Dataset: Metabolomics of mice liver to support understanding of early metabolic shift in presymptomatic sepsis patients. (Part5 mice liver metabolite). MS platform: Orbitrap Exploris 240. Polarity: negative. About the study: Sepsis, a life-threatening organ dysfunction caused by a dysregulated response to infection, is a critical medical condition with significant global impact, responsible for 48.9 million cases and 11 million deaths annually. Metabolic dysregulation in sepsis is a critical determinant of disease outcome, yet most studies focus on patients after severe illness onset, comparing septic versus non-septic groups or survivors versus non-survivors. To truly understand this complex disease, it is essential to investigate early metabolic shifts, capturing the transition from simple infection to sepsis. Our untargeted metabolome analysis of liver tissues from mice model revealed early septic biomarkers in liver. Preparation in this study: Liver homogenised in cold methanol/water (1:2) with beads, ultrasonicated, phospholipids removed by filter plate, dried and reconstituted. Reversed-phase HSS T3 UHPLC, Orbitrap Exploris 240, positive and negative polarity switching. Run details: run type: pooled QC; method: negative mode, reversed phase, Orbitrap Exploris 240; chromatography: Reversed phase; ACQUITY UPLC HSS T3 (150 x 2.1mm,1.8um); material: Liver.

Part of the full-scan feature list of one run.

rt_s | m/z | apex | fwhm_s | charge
122 | 209.834 | 2.1e5 | 5 | -
122 | 187.874 | 1.9e5 | 4 | -
122 | 129.867 | 1.6e5 | 5 | -
122 | 189.871 | 1.5e5 | 4 | -
122 | 199.899 | 1.3e5 | 5 | -
122 | 153.913 | 1.3e5 | 5 | -
122 | 197.808 | 1.3e5 | 15 | -
122 | 123.902 | 1.3e5 | 6 | -
122 | 173.926 | 1.1e5 | 4 | -
122 | 195.811 | 1.1e5 | 14 | -
122 | 144.923 | 1.0e5 | 4 | -
122 | 238.875 | 1.0e5 | 5 | -
122 | 123.878 | 1.0e5 | 6 | -
122 | 213.873 | 9.9e4 | 4 | -
122 | 143.884 | 9.1e4 | 4 | -
122 | 165.844 | 8.6e4 | 4 | -
122 | 293.885 | 8.5e4 | 4 | -
122 | 148.879 | 8.4e4 | 6 | -
122 | 223.902 | 8.2e4 | 5 | -
122 | 228.846 | 8.0e4 | 5 | -
122 | 85.947 | 7.8e4 | 3 | -
122 | 133.907 | 7.8e4 | 3 | -
122 | 265.890 | 7.3e4 | 4 | -
122 | 119.908 | 6.7e4 | 3 | -
122 | 169.907 | 6.6e4 | 4 | -
122 | 199.805 | 6.4e4 | 15 | -
122 | 275.918 | 6.2e4 | 4 | -
122 | 283.856 | 6.1e4 | 5 | -
122 | 252.916 | 5.6e4 | 4 | -
122 | 210.879 | 5.5e4 | 4 | -
122 | 221.947 | 5.3e4 | 6 | -
122 | 145.881 | 5.3e4 | 4 | -
122 | 303.913 | 5.3e4 | 5 | -
122 | 230.843 | 5.1e4 | 5 | -
122 | 242.887 | 5.0e4 | 4 | -
122 | 285.853 | 4.4e4 | 5 | -
122 | 141.913 | 4.2e4 | 5 | -
122 | 157.863 | 4.2e4 | 5 | -
122 | 211.918 | 3.8e4 | 6 | -
122 | 179.842 | 3.7e4 | 7 | -
124 | 187.072 | 1.5e5 | 4 | -
124 | 215.886 | 2.0e5 | 8 | -
124 | 201.957 | 1.5e5 | 6 | -
124 | 199.978 | 1.4e5 | 3 | -
124 | 99.926 | 1.2e5 | 4 | -
124 | 157.968 | 9.3e4 | 3 | -
124 | 127.957 | 4.6e4 | 7 | -
125 | 155.952 | 2.3e5 | 3 | -
125 | 229.952 | 2.0e5 | 4 | -
125 | 241.974 | 1.4e5 | 3 | -
125 | 203.014 | 1.3e5 | 4 | -
125 | 183.947 | 1.2e5 | 4 | -
125 | 377.897 | 9.5e4 | 4 | -
125 | 227.973 | 8.0e4 | 3 | -
125 | 115.021 | 7.3e4 | 5 | -
125 | 87.009 | 7.1e4 | 4 | -
125 | 392.886 | 6.8e4 | 5 | -
125 | 234.976 | 6.5e4 | 4 | -
125 | 267.944 | 5.5e4 | 4 | -
125 | 375.918 | 5.5e4 | 3 | -
125 | 201.038 | 5.3e4 | 3 | -
125 | 71.014 | 5.2e4 | 3 | -
125 | 390.906 | 4.7e4 | 3 | 1
125 | 196.957 | 4.5e4 | 5 | -
125 | 190.949 | 3.9e4 | 4 | -
126 | 178.920 | 2.6e5 | 4 | -
126 | 187.978 | 2.1e5 | 4 | -
126 | 232.976 | 2.0e5 | 3 | -
126 | 268.978 | 1.9e5 | 4 | -
126 | 346.880 | 1.8e5 | 5 | -
126 | 229.972 | 1.5e5 | 4 | -
126 | 188.949 | 1.5e5 | 4 | -
126 | 313.004 | 1.2e5 | 3 | -
126 | 420.916 | 1.2e5 | 4 | 1
126 | 332.900 | 1.1e5 | 4 | -
126 | 144.959 | 9.2e4 | 4 | -
126 | 185.963 | 9.1e4 | 4 | -
126 | 464.943 | 9.0e4 | 3 | -
126 | 180.917 | 8.2e4 | 4 | -
126 | 221.012 | 7.2e4 | 3 | -
126 | 376.926 | 6.5e4 | 3 | -
126 | 535.830 | 5.0e4 | 4 | 1
126 | 242.979 | 4.6e4 | 4 | -
126 | 188.921 | 4.5e4 | 3 | -
126 | 322.871 | 4.2e4 | 4 | -
126 | 143.952 | 4.1e4 | 7 | -
127 | 410.887 | 5.8e4 | 4 | 1
127 | 367.869 | 4.9e4 | 5 | -
127 | 223.918 | 1.7e5 | 8 | -
127 | 233.947 | 1.3e5 | 8 | -
127 | 262.909 | 8.0e4 | 7 | -
127 | 172.947 | 6.2e4 | 5 | -
127 | 259.910 | 6.0e4 | 7 | -
127 | 171.896 | 5.8e4 | 7 | -
127 | 189.957 | 5.3e4 | 8 | -
127 | 256.911 | 4.5e4 | 7 | -
127 | 262.087 | 4.3e4 | 3 | -
127 | 537.808 | 4.1e4 | 5 | 1
127 | 273.900 | 3.8e4 | 7 | -
128 | 169.899 | 7.9e4 | 7 | -
128 | 179.928 | 7.0e4 | 8 | -
128 | 260.909 | 5.6e4 | 7 | -
128 | 225.915 | 5.3e4 | 7 | -
128 | 422.896 | 5.2e4 | 4 | -
128 | 412.867 | 3.9e4 | 5 | -
128 | 264.912 | 3.7e4 | 7 | -
129 | 379.877 | 8.1e4 | 6 | -
129 | 369.848 | 6.6e4 | 5 | -
129 | 334.880 | 6.5e4 | 7 | -
129 | 339.838 | 4.9e4 | 10 | -
130 | 244.130 | 1.7e5 | 4 | 1
130 | 187.861 | 4.1e4 | 6 | -
130 | 183.848 | 3.9e4 | 5 | -
130 | 228.099 | 3.9e4 | 4 | -
131 | 157.872 | 1.2e5 | 5 | -
132 | 352.013 | 6.2e4 | 4 | -
132 | 362.042 | 5.7e4 | 4 | -
132 | 343.981 | 5.2e4 | 4 | -
132 | 173.093 | 4.0e4 | 4 | -
132 | 341.984 | 9.2e4 | 4 | -
133 | 195.811 | 1.1e5 | 41 | -
133 | 255.822 | 8.6e4 | 60 | -
134 | 144.923 | 1.7e5 | 7 | 1
134 | 173.926 | 1.4e5 | 7 | -
134 | 201.957 | 1.3e5 | 4 | -
134 | 85.947 | 9.7e4 | 8 | -
134 | 119.908 | 8.7e4 | 7 | -
134 | 157.968 | 7.5e4 | 5 | -
134 | 101.934 | 6.8e4 | 5 | -
134 | 99.926 | 6.3e4 | 4 | -
134 | 134.895 | 5.8e4 | 3 | -
134 | 115.921 | 4.8e4 | 7 | -
134 | 163.897 | 4.5e4 | 7 | -
135 | 133.907 | 9.6e4 | 8 | -
136 | 216.869 | 3.7e4 | 17 | -
139 | 196.941 | 4.1e4 | 19 | -
139 | 272.909 | 1.2e5 | 4 | -
139 | 170.833 | 8.1e4 | 7 | -
139 | 168.836 | 6.1e4 | 6 | -
139 | 310.882 | 5.8e4 | 3 | -
139 | 172.830 | 5.3e4 | 6 | -
139 | 439.904 | 4.0e4 | 3 | -
139 | 305.944 | 3.9e4 | 3 | -
139 | 203.889 | 3.9e4 | 7 | -
140 | 160.842 | 2.2e5 | 4 | -
140 | 157.872 | 2.1e5 | 6 | -
140 | 162.839 | 2.1e5 | 4 | -
140 | 148.044 | 2.1e5 | 4 | -
140 | 282.937 | 1.6e5 | 3 | -
140 | 293.975 | 1.5e5 | 4 | -
140 | 396.012 | 1.4e5 | 3 | -
140 | 451.905 | 1.3e5 | 3 | 1
140 | 360.953 | 1.1e5 | 3 | -
140 | 248.976 | 9.4e4 | 3 | -
140 | 126.881 | 9.2e4 | 14 | -
140 | 614.838 | 8.5e4 | 4 | 1
140 | 274.905 | 8.4e4 | 4 | -
140 | 164.836 | 8.0e4 | 4 | -
140 | 283.946 | 6.6e4 | 3 | -
140 | 301.982 | 6.5e4 | 4 | -
140 | 187.861 | 6.1e4 | 4 | -
140 | 406.959 | 6.1e4 | 3 | -
140 | 128.878 | 5.8e4 | 6 | -
140 | 284.934 | 5.8e4 | 3 | -
140 | 308.885 | 5.7e4 | 3 | -
140 | 229.937 | 5.4e4 | 6 | -
140 | 338.972 | 5.3e4 | 3 | -
140 | 350.925 | 5.3e4 | 3 | -
140 | 183.848 | 4.6e4 | 4 | -
140 | 159.869 | 4.4e4 | 11 | -
140 | 238.948 | 4.2e4 | 3 | -
140 | 189.858 | 4.1e4 | 4 | -
140 | 339.838 | 4.1e4 | 5 | -
140 | 273.917 | 4.0e4 | 4 | -
140 | 410.901 | 4.0e4 | 4 | -
141 | 136.863 | 1.2e5 | 11 | -
141 | 134.988 | 8.6e4 | 140 | -
141 | 344.866 | 4.8e4 | 33 | -
141 | 210.884 | 3.8e4 | 4 | -
144 | 305.932 | 6.7e4 | 5 | -
144 | 285.874 | 6.2e4 | 5 | -
144 | 235.076 | 5.9e4 | 4 | -
144 | 115.004 | 5.3e4 | 4 | -
144 | 287.871 | 4.1e4 | 4 | -
144 | 133.907 | 8.5e4 | 10 | -
144 | 295.903 | 6.2e4 | 4 | -
145 | 102.934 | 7.7e4 | 17 | -
145 | 315.864 | 3.8e4 | 111 | -
146 | 461.795 | 4.1e4 | 22 | -
147 | 326.830 | 5.0e4 | 10 | -
148 | 111.020 | 1.9e5 | 2 | 1
148 | 221.842 | 1.3e5 | 112 | -
148 | 256.955 | 6.5e4 | 28 | -
149 | 258.182 | 1.0e5 | 4 | -
149 | 265.851 | 5.2e4 | 75 | -
149 | 209.834 | 2.4e5 | 98 | -
149 | 119.907 | 1.6e5 | 3 | -
149 | 197.808 | 1.5e5 | 23 | -
149 | 85.947 | 1.5e5 | 3 | -
149 | 165.844 | 9.9e4 | 70 | -
149 | 101.934 | 7.9e4 | 4 | -
149 | 171.947 | 6.5e4 | 3 | -
149 | 99.926 | 6.4e4 | 3 | -
149 | 199.805 | 5.9e4 | 25 | -
149 | 163.897 | 5.4e4 | 3 | -
149 | 115.921 | 5.3e4 | 3 | -
149 | 134.895 | 4.6e4 | 4 | -
150 | 219.845 | 2.1e5 | 111 | -
151 | 133.907 | 9.7e4 | 7 | -
154 | 102.934 | 7.3e4 | 16 | -
154 | 145.941 | 5.2e4 | 67 | -
155 | 216.872 | 4.0e4 | 10 | -
157 | 250.905 | 5.3e4 | 5 | -
157 | 340.945 | 4.7e4 | 4 | -
157 | 218.939 | 2.5e5 | 4 | 1
157 | 298.906 | 2.4e5 | 4 | 1
157 | 345.966 | 2.0e5 | 3 | 1
157 | 309.989 | 1.7e5 | 3 | -
157 | 217.931 | 1.3e5 | 4 | -
157 | 227.960 | 1.3e5 | 4 | -
157 | 262.015 | 1.2e5 | 4 | -
157 | 292.871 | 1.2e5 | 4 | -
157 | 208.910 | 1.1e5 | 4 | -
157 | 234.934 | 1.0e5 | 4 | -
157 | 244.963 | 9.5e4 | 4 | -
157 | 256.894 | 8.7e4 | 4 | -
157 | 290.010 | 8.5e4 | 4 | -
157 | 257.819 | 8.4e4 | 68 | -
157 | 373.890 | 8.1e4 | 4 | -
157 | 381.943 | 7.1e4 | 3 | -
157 | 260.934 | 7.0e4 | 4 | -
157 | 275.907 | 7.0e4 | 4 | -
157 | 312.911 | 6.4e4 | 4 | -
157 | 385.891 | 6.3e4 | 4 | -
157 | 210.907 | 6.2e4 | 5 | -
157 | 244.004 | 6.0e4 | 4 | -
157 | 348.888 | 5.5e4 | 4 | -
157 | 322.940 | 4.9e4 | 4 | -
157 | 330.917 | 4.9e4 | 5 | -
157 | 219.928 | 4.6e4 | 3 | -
157 | 383.939 | 4.2e4 | 3 | -
157 | 225.933 | 4.0e4 | 3 | -
157 | 270.962 | 3.9e4 | 4 | -
158 | 210.958 | 7.5e4 | 6 | -
158 | 256.963 | 6.3e4 | 4 | -
158 | 548.824 | 3.8e4 | 5 | -
159 | 304.145 | 4.0e4 | 5 | -
160 | 228.846 | 9.4e4 | 78 | -
160 | 141.912 | 7.0e4 | 124 | -
160 | 285.853 | 5.3e4 | 69 | -
163 | 223.902 | 1.4e5 | 122 | -
163 | 240.872 | 5.5e4 | 83 | -
165 | 293.885 | 1.2e5 | 83 | -
165 | 133.907 | 1.1e5 | 17 | -
165 | 265.890 | 1.1e5 | 93 | -
165 | 145.881 | 6.1e4 | 13 | 1
166 | 267.146 | 8.1e4 | 5 | -
166 | 283.856 | 8.1e4 | 72 | -
166 | 150.876 | 4.6e4 | 13 | -
171 | 100.934 | 2.5e5 | 6 | -
171 | 291.920 | 1.0e5 | 4 | -
171 | 310.932 | 8.0e4 | 4 | -
171 | 285.931 | 6.5e4 | 4 | -
171 | 365.942 | 6.4e4 | 4 | -
171 | 323.903 | 6.1e4 | 4 | -
171 | 325.900 | 4.8e4 | 4 | -
173 | 257.043 | 3.7e4 | 4 | -
175 | 133.907 | 1.2e5 | 17 | -
177 | 263.071 | 7.8e4 | 5 | -
178 | 102.934 | 7.2e4 | 13 | -
180 | 187.874 | 2.1e5 | 110 | -
180 | 123.878 | 1.0e5 | 110 | -
180 | 143.884 | 1.0e5 | 92 | -
180 | 119.908 | 7.1e4 | 7 | -
180 | 230.843 | 5.7e4 | 43 | -
180 | 203.844 | 4.0e4 | 39 | -
184 | 216.870 | 4.1e4 | 18 | -
184 | 313.971 | 4.0e4 | 5 | -
185 | 332.031 | 6.9e4 | 5 | -
185 | 322.003 | 6.6e4 | 5 | -
185 | 311.974 | 6.3e4 | 5 | -
190 | 317.937 | 1.0e5 | 5 | -
190 | 319.934 | 5.5e4 | 5 | -
190 | 295.882 | 4.9e4 | 29 | -
190 | 327.966 | 3.8e4 | 5 | -
190 | 216.870 | 4.4e4 | 50 | -
192 | 189.871 | 1.5e5 | 111 | -
193 | 126.874 | 4.2e4 | 82 | -
194 | 227.901 | 3.8e4 | 109 | -
196 | 136.863 | 7.9e4 | 15 | -
196 | 102.934 | 7.4e4 | 9 | -
197 | 133.907 | 1.1e5 | 12 | -
197 | 220.909 | 7.8e4 | 120 | -
197 | 195.907 | 4.4e4 | 71 | -
199 | 102.934 | 8.1e4 | 8 | -
199 | 137.036 | 4.0e4 | 4 | -
199 | 242.078 | 3.7e4 | 5 | -
200 | 276.102 | 4.4e4 | 5 | -
201 | 134.865 | 2.2e5 | 22 | -
201 | 465.787 | 1.2e5 | 94 | -
201 | 463.794 | 4.6e4 | 82 | -
201 | 249.091 | 1.1e5 | 6 | -
203 | 173.987 | 6.1e4 | 5 | -
203 | 216.872 | 3.9e4 | 7 | -
203 | 151.897 | 3.7e4 | 82 | -
205 | 123.902 | 1.8e5 | 79 | -
205 | 157.863 | 5.9e4 | 100 | -
206 | 104.929 | 3.8e4 | 103 | -
207 | 148.879 | 1.1e5 | 122 | -
207 | 352.854 | 7.8e4 | 83 | -
207 | 219.863 | 2.1e5 | 109 | -
207 | 129.867 | 1.7e5 | 110 | -
207 | 238.875 | 1.4e5 | 109 | -
207 | 213.873 | 1.2e5 | 83 | -
207 | 119.908 | 6.4e4 | 6 | -
209 | 133.907 | 1.1e5 | 11 | -
209 | 244.130 | 8.7e4 | 4 | 1
210 | 157.872 | 1.2e5 | 16 | -
212 | 144.923 | 2.1e5 | 3 | -
212 | 173.926 | 2.0e5 | 3 | -
212 | 119.908 | 1.3e5 | 3 | -
212 | 101.934 | 8.7e4 | 3 | -
212 | 134.895 | 6.4e4 | 4 | -
212 | 115.921 | 6.2e4 | 3 | -
212 | 99.926 | 5.9e4 | 3 | -
212 | 163.897 | 5.3e4 | 3 | -
212 | 130.936 | 5.1e4 | 3 | -
212 | 203.104 | 4.5e4 | 5 | -
213 | 173.093 | 2.1e5 | 5 | 1
213 | 453.786 | 6.6e4 | 102 | -
213 | 309.856 | 4.7e4 | 101 | -
215 | 133.907 | 1.0e5 | 6 | -
216 | 102.934 | 7.2e4 | 14 | -
216 | 188.056 | 2.3e5 | 5 | 1
216 | 159.869 | 4.2e4 | 15 | -
217 | 134.865 | 2.4e5 | 15 | -
217 | 136.863 | 8.6e4 | 15 | -
218 | 466.792 | 4.2e4 | 85 | -
219 | 205.936 | 5.6e4 | 94 | -
220 | 307.856 | 1.5e5 | 140 | -
220 | 656.715 | 1.1e5 | 61 | -
220 | 494.790 | 6.8e4 | 90 | -
222 | 554.124 | 8.9e4 | 7 | 1
224 | 119.908 | 5.8e4 | 8 | -
226 | 244.130 | 2.3e5 | 5 | 1
226 | 167.021 | 1.9e5 | 6 | 1
226 | 165.005 | 1.1e5 | 5 | -
227 | 163.941 | 2.1e5 | 132 | -
227 | 123.902 | 1.7e5 | 27 | -
227 | 136.902 | 5.0e4 | 127 | -
227 | 171.879 | 4.6e4 | 93 | -
227 | 117.936 | 3.8e4 | 86 | -
227 | 117.929 | 3.7e4 | 105 | -
228 | 275.919 | 9.9e4 | 69 | -
228 | 102.934 | 7.2e4 | 6 | -
228 | 155.910 | 6.0e4 | 121 | -
228 | 267.887 | 4.0e4 | 11 | -
229 | 264.981 | 9.8e4 | 4 | -
229 | 596.882 | 7.5e4 | 4 | 1
229 | 231.020 | 5.1e4 | 4 | -
230 | 342.997 | 1.1e5 | 4 | -
230 | 276.018 | 9.4e4 | 4 | -
230 | 360.099 | 6.4e4 | 4 | -
230 | 254.952 | 6.3e4 | 4 | -
230 | 389.003 | 5.8e4 | 4 | -
230 | 433.949 | 5.2e4 | 4 | -
230 | 332.968 | 4.6e4 | 4 | -
230 | 266.978 | 3.7e4 | 6 | -
231 | 183.848 | 4.2e4 | 5 | -
232 | 242.887 | 8.0e4 | 70 | -
232 | 169.907 | 7.2e4 | 119 | -
233 | 216.870 | 4.0e4 | 16 | -
235 | 498.785 | 5.4e4 | 81 | -
236 | 230.114 | 3.7e4 | 5 | -
237 | 500.784 | 4.7e4 | 9 | -
238 | 100.934 | 2.6e5 | 4 | -
238 | 129.936 | 2.5e5 | 9 | -
238 | 153.913 | 1.7e5 | 121 | -
238 | 210.879 | 7.3e4 | 82 | -
238 | 119.908 | 5.1e4 | 5 | -
240 | 179.936 | 1.6e5 | 135 | -
240 | 136.863 | 1.1e5 | 12 | -
240 | 274.859 | 7.6e4 | 149 | 1
240 | 102.934 | 7.3e4 | 38 | -
240 | 403.008 | 5.9e4 | 4 | -
240 | 138.907 | 5.0e4 | 6 | -
241 | 275.044 | 2.7e5 | 4 | -
241 | 426.230 | 2.7e5 | 3 | 1
241 | 286.081 | 2.5e5 | 4 | 1
241 | 353.060 | 2.1e5 | 4 | 1
241 | 331.078 | 1.6e5 | 4 | 1
241 | 241.083 | 1.6e5 | 4 | -
241 | 494.218 | 1.5e5 | 4 | 1
241 | 444.011 | 1.4e5 | 4 | 1
241 | 399.065 | 1.2e5 | 5 | 1
241 | 170.871 | 1.2e5 | 18 | -
241 | 606.944 | 1.2e5 | 5 | 1
241 | 128.878 | 1.0e5 | 6 | -
241 | 276.052 | 9.9e4 | 4 | -
241 | 277.041 | 8.9e4 | 4 | -
